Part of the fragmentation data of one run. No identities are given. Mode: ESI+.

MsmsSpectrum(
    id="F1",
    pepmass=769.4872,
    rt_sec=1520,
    mz=np.array([735.493, 735.995, 736.497, 736.999, 737.501]),
    intensity=np.array([100.00, 91.06, 42.87, 13.01, 4.10])
)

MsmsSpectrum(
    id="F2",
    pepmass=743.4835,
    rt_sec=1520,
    mz=np.array([743.482, 713.479, 309.279, 740.983, 265.963, 226.951, 713.982]),
    intensity=np.array([100.00, 3.61, 2.84, 2.07, 1.70, 1.54, 1.37])
)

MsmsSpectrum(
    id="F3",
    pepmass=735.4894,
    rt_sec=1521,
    mz=np.array([735.494, 309.279, 307.264, 732.997, 310.283, 308.267, 733.508]),
    intensity=np.array([100.00, 4.53, 3.33, 1.28, 1.24, 0.96, 0.50])
)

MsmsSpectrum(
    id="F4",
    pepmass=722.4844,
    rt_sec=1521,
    mz=np.array([722.486, 283.263, 307.262]),
    intensity=np.array([100.00, 2.63, 1.89])
)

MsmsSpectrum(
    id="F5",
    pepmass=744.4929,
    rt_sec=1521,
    mz=np.array([744.493, 713.482, 742.504, 713.982]),
    intensity=np.array([100.00, 8.83, 7.30, 4.60])
)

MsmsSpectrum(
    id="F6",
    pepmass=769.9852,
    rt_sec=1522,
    mz=np.array([735.492, 735.994, 736.496, 736.997, 737.501, 90.977, 664.454]),
    intensity=np.array([100.00, 88.72, 39.58, 12.95, 5.54, 2.40, 2.09])
)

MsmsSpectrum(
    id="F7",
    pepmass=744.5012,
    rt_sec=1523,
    mz=np.array([744.496, 743.001, 742.505, 713.483, 281.247, 309.280, 713.977]),
    intensity=np.array([100.00, 7.24, 5.93, 4.72, 2.79, 2.76, 2.53])
)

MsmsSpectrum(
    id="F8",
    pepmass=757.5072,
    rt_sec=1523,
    mz=np.array([757.506, 722.987, 722.485, 309.277, 723.490, 621.411, 307.263]),
    intensity=np.array([100.00, 7.23, 6.57, 3.04, 2.95, 2.79, 2.25])
)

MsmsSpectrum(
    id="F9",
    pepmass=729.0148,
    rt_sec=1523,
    mz=np.array([255.232, 309.279, 307.263, 664.455, 256.237, 729.009, 621.411]),
    intensity=np.array([100.00, 94.73, 27.86, 23.77, 19.89, 13.78, 11.25])
)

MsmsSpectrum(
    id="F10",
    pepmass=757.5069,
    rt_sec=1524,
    mz=np.array([757.507, 309.279, 307.263, 722.488, 621.413, 722.987, 755.515]),
    intensity=np.array([100.00, 2.26, 2.24, 2.13, 1.57, 1.56, 1.23])
)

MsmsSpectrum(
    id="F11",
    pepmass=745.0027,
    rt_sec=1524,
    mz=np.array([745.001, 743.487, 743.008, 742.502, 713.984, 281.248]),
    intensity=np.array([100.00, 40.94, 6.68, 5.29, 2.64, 2.58])
)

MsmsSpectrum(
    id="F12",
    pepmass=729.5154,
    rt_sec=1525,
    mz=np.array([729.512, 255.232, 309.279, 664.455, 307.264]),
    intensity=np.array([100.00, 95.90, 82.28, 49.24, 40.11])
)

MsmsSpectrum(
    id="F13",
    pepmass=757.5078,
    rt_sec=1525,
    mz=np.array([757.507, 309.279, 307.264, 621.413, 310.282, 308.267, 755.533, 755.028, 67.054]),
    intensity=np.array([100.00, 3.45, 2.44, 0.91, 0.80, 0.78, 0.66, 0.66, 0.50])
)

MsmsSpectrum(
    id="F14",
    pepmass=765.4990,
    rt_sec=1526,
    mz=np.array([765.497, 735.495, 731.994, 731.491, 732.496, 735.997, 763.656]),
    intensity=np.array([100.00, 10.18, 8.47, 8.31, 3.74, 3.41, 3.22])
)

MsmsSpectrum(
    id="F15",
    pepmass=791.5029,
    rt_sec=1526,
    mz=np.array([757.506, 758.008, 758.510, 731.629, 789.667, 759.012, 732.632, 84.081, 735.494, 124.111, 789.535]),
    intensity=np.array([100.00, 81.64, 45.51, 13.76, 12.20, 11.95, 10.91, 8.41, 5.32, 5.00, 4.94])
)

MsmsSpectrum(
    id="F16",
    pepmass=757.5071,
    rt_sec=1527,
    mz=np.array([757.507, 309.279, 307.263, 310.282, 308.266, 755.530]),
    intensity=np.array([100.00, 4.46, 2.61, 0.97, 0.52, 0.52])
)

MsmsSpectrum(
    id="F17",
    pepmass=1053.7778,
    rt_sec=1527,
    mz=np.array([1053.777, 771.520]),
    intensity=np.array([100.00, 2.22])
)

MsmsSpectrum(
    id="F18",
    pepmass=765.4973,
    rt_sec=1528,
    mz=np.array([765.496, 735.496]),
    intensity=np.array([100.00, 6.33])
)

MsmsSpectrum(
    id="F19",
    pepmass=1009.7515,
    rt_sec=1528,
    mz=np.array([1009.752, 727.496]),
    intensity=np.array([100.00, 1.47])
)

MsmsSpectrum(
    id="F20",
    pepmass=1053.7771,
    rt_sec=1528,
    mz=np.array([1053.777, 771.521, 772.524, 843.542]),
    intensity=np.array([100.00, 2.96, 1.43, 0.87])
)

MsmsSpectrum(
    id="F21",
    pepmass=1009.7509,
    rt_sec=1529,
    mz=np.array([1009.752, 727.496, 799.519]),
    intensity=np.array([100.00, 1.33, 0.93])
)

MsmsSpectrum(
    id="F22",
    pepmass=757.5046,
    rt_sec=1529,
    mz=np.array([757.506, 309.279, 307.264, 308.266]),
    intensity=np.array([100.00, 1.91, 1.30, 0.76])
)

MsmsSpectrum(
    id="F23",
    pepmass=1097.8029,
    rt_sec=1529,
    mz=np.array([1097.803, 815.548, 816.553, 887.562]),
    intensity=np.array([100.00, 5.83, 2.68, 2.15])
)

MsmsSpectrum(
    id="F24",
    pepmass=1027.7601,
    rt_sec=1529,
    mz=np.array([1027.763, 1025.726]),
    intensity=np.array([100.00, 5.73])
)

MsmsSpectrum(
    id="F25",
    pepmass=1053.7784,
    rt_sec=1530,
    mz=np.array([1053.778, 771.522, 772.526, 843.542, 844.545, 489.267, 727.496, 857.557, 858.565]),
    intensity=np.array([100.00, 3.89, 1.85, 1.20, 0.82, 0.63, 0.54, 0.52, 0.51])
)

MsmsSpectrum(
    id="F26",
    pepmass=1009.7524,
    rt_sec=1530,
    mz=np.array([1009.751, 727.495, 799.516, 728.497]),
    intensity=np.array([100.00, 1.61, 0.81, 0.67])
)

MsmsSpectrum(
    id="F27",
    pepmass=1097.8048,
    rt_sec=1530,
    mz=np.array([1097.803, 815.547, 816.552]),
    intensity=np.array([100.00, 4.58, 1.89])
)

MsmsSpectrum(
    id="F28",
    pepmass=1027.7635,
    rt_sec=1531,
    mz=np.array([1027.761, 1025.724, 745.504, 771.522]),
    intensity=np.array([100.00, 5.93, 1.51, 1.51])
)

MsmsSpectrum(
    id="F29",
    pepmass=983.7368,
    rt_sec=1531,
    mz=np.array([983.735]),
    intensity=np.array([100.00])
)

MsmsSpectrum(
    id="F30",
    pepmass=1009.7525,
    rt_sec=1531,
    mz=np.array([1009.751, 727.498, 799.518]),
    intensity=np.array([100.00, 1.36, 0.63])
)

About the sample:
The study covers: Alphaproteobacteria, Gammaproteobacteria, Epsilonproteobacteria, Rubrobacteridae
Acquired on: maXis
Sample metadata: method: C18 reversed phase, positive ESI, maXis QToF; extract: acetone extract of biomass; material: bacterial cells
Project: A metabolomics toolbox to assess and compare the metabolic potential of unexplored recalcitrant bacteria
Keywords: recalcitrant bacteria, marine bacteria, soil bacteria, novel bacteria species
MassIVE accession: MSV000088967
